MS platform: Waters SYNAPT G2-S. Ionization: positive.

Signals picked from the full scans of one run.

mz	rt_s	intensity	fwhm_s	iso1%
468.389	568	3.3e3	7	37
547.231	568	3.0e3	6	-
591.258	568	2.0e3	9	25
445.293	568	1.9e3	6	-
489.319	568	1.4e3	5	-
451.363	568	1.2e3	7	-
483.179	568	1.2e3	7	-
445.222	568	7.8e2	5	-
499.153	568	6.5e2	6	-
198.991	568	6.0e2	5	-
461.196	568	6.0e2	7	-
517.370	568	5.8e2	5	-
495.354	568	5.7e2	7	-
486.502	568	4.2e2	4	-
577.424	568	3.7e2	9	-
532.261	568	3.5e2	5	-
816.655	568	3.3e2	9	-
823.307	568	3.3e2	13	-
724.530	568	3.3e2	6	-
283.263	569	1.5e3	4	-
473.345	569	1.3e3	8	-
467.204	569	8.5e2	7	-
819.614	569	8.3e2	10	-
439.426	569	7.6e2	5	32
339.158	569	7.4e2	10	-
750.613	569	6.2e2	14	-
577.439	569	6.2e2	17	-
371.106	569	6.0e2	10	-
576.285	569	4.1e2	5	-
789.631	569	3.6e2	21	-
782.724	569	3.6e2	23	-
774.581	569	3.6e2	10	-
744.553	569	3.6e2	16	-
787.676	569	3.5e2	12	-
815.647	569	3.4e2	24	-
812.572	569	3.2e2	12	-
414.430	571	8.0e2	4	-
355.132	571	7.3e2	7	-
465.318	571	6.8e2	9	-
481.295	571	6.1e2	6	-
768.545	571	5.7e2	3	-
313.274	571	5.0e2	22	-
677.508	571	3.4e2	10	-
411.310	571	3.4e2	7	-
891.669	571	3.4e2	16	-
730.565	572	1.2e3	4	57
821.664	572	4.6e2	16	-
733.523	572	4.4e2	30	-
429.240	572	4.2e2	29	-
747.548	572	3.4e2	12	-
686.542	573	1.5e3	4	-
284.295	573	1.2e3	6	-
645.459	573	6.5e2	46	-
777.541	573	4.6e2	11	-
776.545	573	4.1e2	12	-
680.499	573	3.8e2	9	-
664.508	573	3.3e2	9	-
636.469	573	3.2e2	6	-
598.488	574	2.4e3	5	-
642.515	574	1.9e3	4	-
495.349	574	5.4e2	18	-
962.745	574	4.7e2	7	-
621.452	574	4.5e2	15	-
395.169	574	3.6e2	18	-
769.598	574	3.2e2	32	-
554.462	575	3.0e3	5	28
733.514	575	1.1e3	4	-
481.870	575	5.2e2	4	71
737.555	575	4.7e2	15	67
797.557	575	4.3e2	8	-
593.342	575	4.1e2	5	-
639.489	575	3.3e2	22	-
661.537	575	3.3e2	24	-
689.491	576	2.1e3	5	-
449.384	576	1.7e3	3	-
385.235	576	8.8e2	4	-
962.729	576	4.9e2	5	-
845.706	576	4.2e2	11	-
758.575	576	3.4e2	6	-
405.358	577	3.2e3	5	-
667.477	577	2.1e3	5	-
776.625	577	1.3e3	9	34
339.288	577	5.8e2	4	-
131.064	577	4.3e2	46	-
645.464	578	2.8e3	4	-
811.585	578	4.7e2	24	-
387.136	578	4.1e2	12	-
507.324	578	3.8e2	11	-
623.453	579	3.5e3	6	-
551.504	579	4.3e2	9	-
371.164	579	3.9e2	5	-
337.106	579	3.7e2	58	-
694.518	579	3.4e2	4	-
817.661	579	3.3e2	11	-
313.184	579	3.2e2	15	-
601.438	580	3.7e3	5	-
732.597	580	3.9e2	26	-
473.305	580	3.5e2	16	-
557.413	581	3.4e3	4	-
579.426	581	3.2e3	4	-
